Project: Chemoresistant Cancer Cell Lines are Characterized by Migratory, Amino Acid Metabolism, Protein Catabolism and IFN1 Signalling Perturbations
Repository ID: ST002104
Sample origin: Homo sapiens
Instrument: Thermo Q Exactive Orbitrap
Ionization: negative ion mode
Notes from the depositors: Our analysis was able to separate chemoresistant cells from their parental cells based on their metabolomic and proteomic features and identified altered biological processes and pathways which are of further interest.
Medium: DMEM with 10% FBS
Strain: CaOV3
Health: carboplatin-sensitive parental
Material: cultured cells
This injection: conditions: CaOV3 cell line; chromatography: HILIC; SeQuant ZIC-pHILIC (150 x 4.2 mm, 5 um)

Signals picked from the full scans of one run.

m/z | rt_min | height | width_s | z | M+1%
265.028 | 13.94 | 5.3e5 | 19 | - | -
202.072 | 13.95 | 9.3e5 | 10 | - | -
96.988 | 13.95 | 8.6e5 | 29 | - | -
287.036 | 13.95 | 5.7e5 | 18 | - | -
679.951 | 13.95 | 5.6e5 | 15 | - | -
498.963 | 13.97 | 6.2e5 | 13 | - | -
330.999 | 13.98 | 1.7e6 | 13 | - | -
489.480 | 13.98 | 6.8e5 | 9 | - | -
309.018 | 14.00 | 2.8e6 | 13 | - | -
414.981 | 14.00 | 1.6e6 | 12 | - | -
454.974 | 14.00 | 6.6e5 | 13 | - | -
476.982 | 14.00 | 6.5e5 | 13 | - | -
349.010 | 14.00 | 6.1e5 | 14 | - | -
129.017 | 14.01 | 2.1e6 | 82 | - | -
276.799 | 14.01 | 7.7e5 | 70 | - | -
436.498 | 14.01 | 7.3e5 | 20 | - | -
274.801 | 14.01 | 5.5e5 | 65 | - | -
393.000 | 14.03 | 9.6e5 | 14 | - | -
99.045 | 14.03 | 6.6e5 | 7 | - | -
148.983 | 14.03 | 6.1e5 | 42 | - | -
520.946 | 14.03 | 5.4e5 | 14 | - | -
131.035 | 14.06 | 5.1e6 | 10 | 1 | 5
316.114 | 14.06 | 1.8e6 | 15 | - | -
87.045 | 14.06 | 8.2e5 | 10 | - | -
420.876 | 14.06 | 6.4e5 | 20 | - | -
490.955 | 14.07 | 6.5e5 | 11 | - | -
418.465 | 14.07 | 5.3e5 | 16 | - | -
708.990 | 14.09 | 6.2e5 | 14 | - | -
338.097 | 14.09 | 5.6e5 | 22 | - | -
94.980 | 14.10 | 1.8e6 | 94 | - | -
439.945 | 14.10 | 1.2e6 | 13 | - | -
542.931 | 14.10 | 5.6e5 | 13 | - | -
646.988 | 14.12 | 1.4e6 | 14 | - | -
263.124 | 14.12 | 6.0e5 | 16 | - | -
477.050 | 14.12 | 5.6e5 | 9 | - | -
414.082 | 14.12 | 5.5e5 | 13 | - | -
442.862 | 14.12 | 5.3e5 | 21 | - | -
307.078 | 14.12 | 5.3e5 | 9 | - | -
435.060 | 14.13 | 5.2e6 | 14 | 1 | 14
406.974 | 14.13 | 1.2e6 | 11 | - | -
364.981 | 14.13 | 1.1e6 | 11 | - | -
209.054 | 14.13 | 1.0e6 | 15 | - | -
348.888 | 14.13 | 7.9e5 | 19 | - | -
180.087 | 14.13 | 6.9e5 | 15 | - | -
458.950 | 14.13 | 6.5e5 | 12 | - | -
637.218 | 14.13 | 6.2e5 | 9 | - | -
417.964 | 14.15 | 2.5e6 | 14 | - | -
386.963 | 14.15 | 2.1e6 | 14 | 2 | 26
428.955 | 14.15 | 2.1e6 | 12 | - | -
470.945 | 14.15 | 1.6e6 | 10 | - | -
291.057 | 14.15 | 1.3e6 | 16 | - | -
501.946 | 14.15 | 1.3e6 | 13 | 2 | 34
405.968 | 14.15 | 1.3e6 | 15 | - | -
512.937 | 14.15 | 1.2e6 | 14 | - | -
481.937 | 14.15 | 1.2e6 | 12 | - | -
543.936 | 14.15 | 8.4e5 | 9 | - | -
406.101 | 14.15 | 7.6e5 | 17 | - | -
433.076 | 14.15 | 7.3e5 | 13 | - | -
579.813 | 14.15 | 7.2e5 | 17 | - | -
500.941 | 14.15 | 7.1e5 | 12 | - | -
455.058 | 14.15 | 7.0e5 | 15 | - | -
168.961 | 14.15 | 6.0e5 | 15 | - | -
687.006 | 14.15 | 5.5e5 | 13 | - | -
596.919 | 14.15 | 5.4e5 | 11 | - | -
585.929 | 14.15 | 5.3e5 | 7 | - | -
391.071 | 14.17 | 4.7e6 | 14 | 1 | 17
413.078 | 14.17 | 3.6e6 | 15 | - | -
407.097 | 14.17 | 3.5e6 | 13 | 1 | 17
563.006 | 14.17 | 3.0e6 | 14 | 1 | 19
479.023 | 14.17 | 2.7e6 | 13 | 1 | 18
519.044 | 14.17 | 2.7e6 | 14 | 1 | 17
411.068 | 14.17 | 2.5e6 | 15 | 1 | 17
459.956 | 14.17 | 2.3e6 | 12 | - | -
473.069 | 14.17 | 1.6e6 | 15 | - | -
523.928 | 14.17 | 1.3e6 | 13 | - | -
124.001 | 14.17 | 1.2e6 | 49 | - | -
231.036 | 14.17 | 1.2e6 | 12 | - | -
388.090 | 14.17 | 9.9e5 | 13 | - | -
451.087 | 14.17 | 9.4e5 | 16 | - | -
601.015 | 14.17 | 8.8e5 | 11 | - | -
526.838 | 14.17 | 8.2e5 | 5 | - | -
401.369 | 14.17 | 8.2e5 | 19 | - | -
373.085 | 14.17 | 7.3e5 | 12 | - | -
207.953 | 14.17 | 7.2e5 | 28 | - | -
668.970 | 14.17 | 6.8e5 | 15 | - | -
395.981 | 14.17 | 6.7e5 | 14 | - | -
453.849 | 14.17 | 6.5e5 | 21 | - | -
663.016 | 14.17 | 6.4e5 | 11 | - | -
451.060 | 14.17 | 5.8e5 | 9 | - | -
565.918 | 14.17 | 5.7e5 | 11 | - | -
576.911 | 14.17 | 5.2e5 | 13 | - | -
541.024 | 14.18 | 4.4e6 | 14 | 1 | 18
389.087 | 14.18 | 3.4e6 | 15 | 1 | 15
625.007 | 14.18 | 1.6e6 | 13 | - | -
603.025 | 14.18 | 1.2e6 | 13 | - | -
431.867 | 14.18 | 1.2e6 | 20 | - | -
257.078 | 14.18 | 1.1e6 | 8 | - | -
313.039 | 14.18 | 1.1e6 | 11 | - | -
295.405 | 14.18 | 7.8e5 | 12 | - | -
497.033 | 14.18 | 7.6e5 | 15 | - | -
394.977 | 14.18 | 6.9e5 | 15 | - | -
554.927 | 14.18 | 6.8e5 | 12 | - | -
101.989 | 14.18 | 6.3e5 | 42 | - | -
489.950 | 14.18 | 6.3e5 | 14 | - | -
410.072 | 14.18 | 6.2e5 | 15 | - | -
436.967 | 14.18 | 5.8e5 | 15 | - | -
145.062 | 14.18 | 5.5e5 | 19 | - | -
366.108 | 14.20 | 5.1e6 | 15 | - | -
375.972 | 14.20 | 2.5e6 | 15 | - | -
187.072 | 14.20 | 2.5e6 | 15 | - | -
401.870 | 14.20 | 2.2e6 | 25 | - | -
373.060 | 14.20 | 2.0e6 | 13 | 1 | 14
930.689 | 14.20 | 1.6e6 | 20 | - | -
230.936 | 14.20 | 1.5e6 | 34 | - | -
517.032 | 14.20 | 1.5e6 | 14 | 1 | 30
250.093 | 14.20 | 1.4e6 | 13 | - | -
96.988 | 14.20 | 1.2e6 | 23 | - | -
333.982 | 14.20 | 1.2e6 | 12 | - | -
584.988 | 14.20 | 1.1e6 | 14 | - | -
579.033 | 14.20 | 1.0e6 | 13 | - | -
190.943 | 14.20 | 9.6e5 | 34 | - | -
492.928 | 14.20 | 9.1e5 | 11 | - | -
118.897 | 14.20 | 8.0e5 | 18 | - | -
524.868 | 14.20 | 7.9e5 | 28 | - | -
497.063 | 14.20 | 7.3e5 | 14 | - | -
313.917 | 14.20 | 6.2e5 | 23 | - | -
730.970 | 14.20 | 5.5e5 | 12 | - | -
595.913 | 14.20 | 5.4e5 | 7 | - | -
440.886 | 14.21 | 4.9e6 | 28 | - | -
462.868 | 14.21 | 2.5e6 | 25 | - | -
389.876 | 14.21 | 2.1e6 | 16 | - | -
229.935 | 14.21 | 2.1e6 | 33 | - | -
495.051 | 14.21 | 2.0e6 | 15 | - | -
336.896 | 14.21 | 1.8e6 | 24 | - | -
448.964 | 14.21 | 1.1e6 | 14 | - | -
557.053 | 14.21 | 9.6e5 | 15 | - | -
178.072 | 14.21 | 9.6e5 | 24 | - | -
167.961 | 14.21 | 8.7e5 | 25 | - | -
353.978 | 14.21 | 8.3e5 | 13 | - | -
607.911 | 14.21 | 7.5e5 | 5 | - | -
473.859 | 14.21 | 7.4e5 | 15 | - | -
331.101 | 14.21 | 6.2e5 | 17 | - | -
202.952 | 14.21 | 5.9e5 | 29 | - | -
824.724 | 14.23 | 3.9e6 | 21 | - | -
218.067 | 14.23 | 1.3e6 | 12 | - | -
348.387 | 14.23 | 1.3e6 | 20 | - | -
163.963 | 14.23 | 7.5e5 | 26 | - | -
406.916 | 14.23 | 5.8e5 | 20 | - | -
250.939 | 14.24 | 2.4e6 | 35 | - | -
403.661 | 14.24 | 1.1e6 | 6 | - | -
402.871 | 14.24 | 1.0e6 | 27 | - | -
401.663 | 14.24 | 9.5e5 | 8 | - | -
1014.669 | 14.24 | 9.1e5 | 16 | - | -
908.706 | 14.24 | 8.5e5 | 22 | - | -
212.999 | 14.24 | 7.7e5 | 42 | - | -
164.964 | 14.24 | 6.6e5 | 32 | - | -
127.897 | 14.26 | 4.2e6 | 20 | - | -
227.793 | 14.26 | 4.1e6 | 14 | - | -
232.764 | 14.26 | 3.1e6 | 9 | - | -
234.761 | 14.26 | 2.4e6 | 8 | - | -
130.051 | 14.26 | 2.1e6 | 14 | - | -
316.726 | 14.26 | 2.0e6 | 9 | - | -
230.766 | 14.26 | 1.8e6 | 9 | - | -
568.831 | 14.26 | 1.4e6 | 25 | - | -
368.383 | 14.26 | 1.1e6 | 17 | 2 | 53
479.908 | 14.26 | 9.3e5 | 8 | - | -
559.813 | 14.26 | 8.0e5 | 18 | - | -
453.974 | 14.26 | 7.1e5 | 15 | - | -
674.795 | 14.26 | 7.1e5 | 8 | - | -
325.903 | 14.26 | 6.4e5 | 13 | - | -
218.828 | 14.26 | 6.1e5 | 15 | - | -
348.010 | 14.26 | 5.6e5 | 18 | - | -
145.983 | 14.27 | 3.4e6 | 44 | - | -
718.759 | 14.27 | 2.1e6 | 15 | - | -
590.813 | 14.27 | 1.9e6 | 24 | - | -
88.040 | 14.27 | 1.8e6 | 5 | - | -
314.900 | 14.27 | 1.3e6 | 20 | - | -
236.759 | 14.27 | 1.1e6 | 8 | - | -
234.981 | 14.27 | 1.0e6 | 36 | - | -
802.741 | 14.27 | 9.0e5 | 9 | - | -
437.917 | 14.27 | 6.0e5 | 10 | - | -
546.821 | 14.29 | 3.9e6 | 24 | - | -
246.942 | 14.29 | 1.3e6 | 28 | - | -
652.787 | 14.29 | 1.1e6 | 9 | - | -
431.993 | 14.29 | 1.0e6 | 15 | - | -
326.029 | 14.29 | 7.8e5 | 16 | - | -
266.008 | 14.29 | 5.5e5 | 21 | - | -
376.101 | 14.30 | 2.9e6 | 14 | 1 | 18
531.936 | 14.30 | 1.1e6 | 11 | - | -
398.082 | 14.30 | 1.0e6 | 13 | - | -
388.028 | 14.30 | 8.3e5 | 9 | - | -
293.099 | 14.30 | 6.9e5 | 15 | - | -
521.899 | 14.30 | 5.4e5 | 10 | - | -
515.975 | 14.30 | 5.4e5 | 15 | - | -
304.047 | 14.32 | 2.7e6 | 19 | 1 | 11
553.918 | 14.32 | 1.5e6 | 11 | - | -
320.008 | 14.32 | 1.2e6 | 13 | - | -
134.876 | 14.32 | 8.8e5 | 7 | - | -
588.835 | 14.32 | 8.4e5 | 12 | - | -
504.853 | 14.32 | 7.8e5 | 14 | - | -
485.958 | 14.32 | 6.9e5 | 10 | - | -
340.945 | 14.32 | 5.7e5 | 18 | - | -
284.060 | 14.32 | 5.2e5 | 18 | - | -
447.954 | 14.33 | 2.8e6 | 13 | - | -
403.964 | 14.33 | 1.0e6 | 13 | - | -
516.957 | 14.33 | 6.9e5 | 8 | - | -
659.882 | 14.33 | 6.2e5 | 8 | - | -
482.871 | 14.33 | 5.4e5 | 22 | - | -
138.860 | 14.35 | 4.7e6 | 29 | - | -
298.001 | 14.35 | 4.5e6 | 12 | - | -
363.972 | 14.35 | 2.7e6 | 12 | - | -
469.936 | 14.35 | 1.6e6 | 12 | - | -
425.973 | 14.35 | 1.2e6 | 11 | - | -
470.870 | 14.35 | 8.7e5 | 12 | - | -
509.955 | 14.35 | 7.3e5 | 12 | - | -
642.930 | 14.35 | 6.5e5 | 9 | - | -
403.990 | 14.35 | 6.5e5 | 6 | - | -
527.948 | 14.35 | 6.1e5 | 6 | - | -
131.065 | 14.35 | 6.1e5 | 12 | - | -
222.915 | 14.35 | 5.6e5 | 27 | - | -
381.983 | 14.36 | 1.9e6 | 13 | - | -
474.966 | 14.36 | 1.8e6 | 16 | - | -
458.825 | 14.36 | 1.5e6 | 12 | - | -
496.948 | 14.36 | 1.3e6 | 23 | - | -
558.949 | 14.36 | 1.2e6 | 15 | - | -
173.006 | 14.36 | 1.1e6 | 78 | - | -
580.930 | 14.36 | 1.0e6 | 12 | - | -
398.888 | 14.36 | 8.6e5 | 12 | - | -
436.844 | 14.36 | 6.2e5 | 26 | - | -
564.873 | 14.36 | 6.2e5 | 7 | - | -
602.912 | 14.36 | 5.6e5 | 6 | - | -
131.035 | 14.38 | 4.6e6 | 21 | - | -
376.906 | 14.38 | 2.5e6 | 23 | - | -
341.991 | 14.38 | 2.1e6 | 11 | - | -
392.854 | 14.38 | 1.8e6 | 25 | - | -
236.026 | 14.38 | 1.7e6 | 11 | - | -
498.819 | 14.38 | 8.3e5 | 12 | - | -
564.790 | 14.38 | 7.5e5 | 11 | - | -
392.963 | 14.38 | 6.9e5 | 22 | - | -
132.878 | 14.38 | 6.8e5 | 16 | - | -
217.048 | 14.38 | 6.5e5 | 14 | - | -
87.045 | 14.38 | 6.5e5 | 5 | - | -
283.113 | 14.38 | 6.2e5 | 10 | - | -
575.989 | 14.38 | 6.2e5 | 6 | - | -
214.044 | 14.39 | 2.6e6 | 11 | - | -
283.068 | 14.39 | 1.2e6 | 21 | - | -
249.995 | 14.39 | 8.1e5 | 10 | - | -
324.914 | 14.39 | 7.8e5 | 25 | - | -
520.909 | 14.39 | 7.7e5 | 21 | - | -
564.998 | 14.39 | 7.4e5 | 8 | - | -
414.945 | 14.41 | 2.4e6 | 21 | - | -
332.916 | 14.41 | 1.3e6 | 21 | - | -
256.926 | 14.41 | 1.2e6 | 17 | - | -
288.991 | 14.41 | 9.6e5 | 25 | - | -
293.985 | 14.41 | 8.9e5 | 11 | - | -
421.931 | 14.41 | 8.4e5 | 5 | - | -
154.020 | 14.41 | 7.9e5 | 19 | - | -
149.033 | 14.41 | 7.0e5 | 13 | - | -
144.066 | 14.41 | 6.3e5 | 30 | - | -
92.928 | 14.42 | 4.1e6 | 5 | - | -
310.125 | 14.42 | 4.1e6 | 11 | 1 | 15
188.021 | 14.42 | 3.3e6 | 11 | 1 | 17
218.949 | 14.42 | 2.5e6 | 19 | - | -
212.065 | 14.42 | 2.1e6 | 10 | - | -
210.002 | 14.42 | 1.5e6 | 10 | - | -
436.927 | 14.42 | 1.4e6 | 13 | - | -
430.878 | 14.42 | 1.3e6 | 15 | - | -
354.089 | 14.42 | 1.3e6 | 10 | - | -
294.068 | 14.42 | 1.2e6 | 10 | - | -
258.942 | 14.42 | 1.1e6 | 19 | - | -
166.039 | 14.42 | 1.0e6 | 7 | - | -
224.065 | 14.42 | 8.5e5 | 9 | - | -
458.909 | 14.42 | 7.3e5 | 7 | - | -
242.076 | 14.42 | 6.6e5 | 12 | - | -
272.086 | 14.42 | 6.5e5 | 10 | - | -
234.047 | 14.42 | 6.0e5 | 12 | - | -
312.953 | 14.42 | 5.7e5 | 19 | - | -
462.128 | 14.42 | 5.6e5 | 5 | - | -
760.994 | 14.42 | 5.4e5 | 13 | - | -
290.945 | 14.44 | 2.7e6 | 22 | - | -
332.107 | 14.44 | 2.1e6 | 11 | - | -
352.945 | 14.44 | 2.1e6 | 19 | - | -
354.925 | 14.44 | 1.6e6 | 24 | - | -
268.963 | 14.44 | 1.5e6 | 20 | - | -
315.967 | 14.44 | 1.4e6 | 10 | - | -
190.955 | 14.44 | 1.3e6 | 26 | - | -
300.953 | 14.44 | 1.1e6 | 25 | - | -
111.006 | 14.44 | 1.0e6 | 18 | - | -
310.935 | 14.44 | 1.0e6 | 22 | - | -
438.071 | 14.44 | 1.0e6 | 9 | - | -
270.942 | 14.44 | 8.5e5 | 18 | - | -
399.949 | 14.44 | 6.5e5 | 11 | - | -
400.032 | 14.44 | 6.0e5 | 9 | - | -
484.110 | 14.44 | 5.9e5 | 17 | - | -
376.072 | 14.44 | 5.5e5 | 6 | - | -
613.039 | 14.44 | 5.4e5 | 16 | - | -
210.038 | 14.45 | 1.3e6 | 13 | - | -
412.966 | 14.45 | 1.1e6 | 20 | - | -
152.978 | 14.45 | 7.7e5 | 17 | - | -
542.890 | 14.45 | 6.6e5 | 20 | - | -
374.927 | 14.45 | 6.1e5 | 9 | - | -
226.952 | 14.45 | 5.7e5 | 14 | - | -
330.963 | 14.47 | 3.4e6 | 21 | - | -
223.020 | 14.47 | 2.6e6 | 19 | - | -
390.984 | 14.47 | 2.5e6 | 19 | - | -
292.924 | 14.47 | 2.0e6 | 21 | - | -
258.047 | 14.47 | 1.3e6 | 14 | - | -
267.009 | 14.47 | 1.0e6 | 22 | - | -
498.928 | 14.47 | 8.7e5 | 18 | - | -
299.098 | 14.47 | 7.5e5 | 15 | - | -
224.973 | 14.47 | 7.2e5 | 17 | - | -
677.011 | 14.47 | 7.0e5 | 18 | - | -
270.065 | 14.47 | 5.8e5 | 11 | - | -
318.042 | 14.47 | 5.7e5 | 15 | - | -
142.996 | 14.48 | 4.6e6 | 19 | - | -
125.993 | 14.48 | 3.8e6 | 18 | - | -
307.002 | 14.48 | 3.5e6 | 19 | - | -
203.017 | 14.48 | 3.0e6 | 19 | - | -
263.038 | 14.48 | 2.8e6 | 19 | - | -
127.001 | 14.48 | 2.2e6 | 17 | - | -
285.020 | 14.48 | 1.9e6 | 21 | - | -
245.002 | 14.48 | 1.5e6 | 18 | - | -
194.988 | 14.48 | 1.2e6 | 25 | - | -
655.030 | 14.48 | 1.2e6 | 15 | - | -
266.984 | 14.48 | 1.2e6 | 20 | - | -
308.981 | 14.48 | 1.1e6 | 17 | - | -
99.006 | 14.48 | 1.1e6 | 20 | - | -
427.044 | 14.48 | 9.9e5 | 15 | - | -
154.996 | 14.48 | 9.2e5 | 20 | - | -
739.011 | 14.48 | 8.9e5 | 11 | - | -
305.023 | 14.48 | 8.7e5 | 16 | - | -
322.000 | 14.48 | 7.9e5 | 16 | - | -
284.983 | 14.48 | 7.9e5 | 15 | - | -
533.007 | 14.48 | 7.4e5 | 9 | - | -
286.937 | 14.48 | 6.2e5 | 18 | - | -
390.065 | 14.48 | 6.1e5 | 8 | - | -
367.023 | 14.48 | 5.8e5 | 14 | - | -
310.973 | 14.48 | 5.8e5 | 16 | - | -
389.005 | 14.48 | 5.5e5 | 13 | - | -
619.087 | 14.48 | 5.3e5 | 12 | - | -
224.999 | 14.50 | 2.8e6 | 21 | - | -
149.045 | 14.50 | 2.7e6 | 21 | - | -
328.984 | 14.50 | 2.4e6 | 17 | - | -
321.080 | 14.50 | 2.3e6 | 15 | - | -
206.988 | 14.50 | 2.1e6 | 19 | - | -
127.051 | 14.50 | 1.9e6 | 13 | - | -
171.027 | 14.50 | 1.8e6 | 19 | - | -
246.981 | 14.50 | 1.7e6 | 17 | - | -
571.047 | 14.50 | 1.5e6 | 14 | - | -
304.940 | 14.50 | 1.3e6 | 21 | - | -
210.975 | 14.50 | 1.1e6 | 19 | - | -
365.045 | 14.50 | 1.1e6 | 15 | - | -
291.069 | 14.50 | 1.0e6 | 17 | - | -
85.029 | 14.50 | 9.5e5 | 19 | - | -
95.014 | 14.50 | 8.7e5 | 20 | - | -
234.003 | 14.50 | 8.4e5 | 13 | - | -
388.922 | 14.50 | 8.4e5 | 17 | - | -
509.047 | 14.50 | 8.2e5 | 7 | - | -
560.057 | 14.50 | 8.0e5 | 9 | - | -
125.024 | 14.50 | 7.6e5 | 22 | - | -
241.030 | 14.50 | 6.5e5 | 18 | - | -
608.097 | 14.50 | 5.9e5 | 6 | - | -
751.111 | 14.50 | 5.3e5 | 5 | - | -
417.077 | 14.51 | 2.8e6 | 21 | 1 | 21
403.082 | 14.51 | 2.4e6 | 11 | - | -
283.041 | 14.51 | 1.7e6 | 15 | - | -
282.008 | 14.51 | 1.5e6 | 11 | - | -
369.002 | 14.51 | 1.3e6 | 20 | - | -
215.073 | 14.51 | 1.3e6 | 10 | - | -
205.009 | 14.51 | 1.3e6 | 22 | - | -
425.064 | 14.51 | 1.2e6 | 15 | - | -
240.986 | 14.51 | 1.2e6 | 26 | - | -
449.026 | 14.51 | 1.1e6 | 14 | - | -
139.001 | 14.51 | 9.1e5 | 22 | - | -
448.943 | 14.51 | 8.4e5 | 17 | - | -
282.958 | 14.51 | 6.7e5 | 25 | - | -
511.026 | 14.51 | 6.6e5 | 15 | - | -
593.029 | 14.51 | 6.1e5 | 16 | - | -
162.998 | 14.51 | 5.9e5 | 18 | - | -
198.975 | 14.53 | 1.7e6 | 24 | - | -
183.027 | 14.53 | 1.6e6 | 21 | - | -
87.009 | 14.53 | 1.5e6 | 29 | - | -
219.048 | 14.53 | 1.1e6 | 19 | - | -
342.979 | 14.53 | 8.3e5 | 21 | - | -
600.027 | 14.53 | 6.5e5 | 14 | - | -
247.039 | 14.53 | 6.0e5 | 11 | - | -
460.890 | 14.53 | 5.9e5 | 26 | - | -
157.036 | 14.54 | 2.6e6 | 17 | - | -
220.957 | 14.54 | 2.4e6 | 20 | - | -
343.062 | 14.54 | 2.0e6 | 15 | - | -
168.965 | 14.54 | 1.3e6 | 30 | - | -
487.065 | 14.54 | 1.2e6 | 15 | - | -
280.978 | 14.54 | 1.1e6 | 20 | - | -
225.061 | 14.54 | 9.4e5 | 23 | - | -
244.918 | 14.54 | 7.6e5 | 19 | - | -
115.964 | 14.54 | 7.5e5 | 25 | - | -
270.091 | 14.54 | 7.0e5 | 25 | - | -
288.966 | 14.54 | 6.4e5 | 17 | - | -
366.939 | 14.54 | 6.2e5 | 16 | - | -
364.961 | 14.54 | 6.2e5 | 17 | - | -
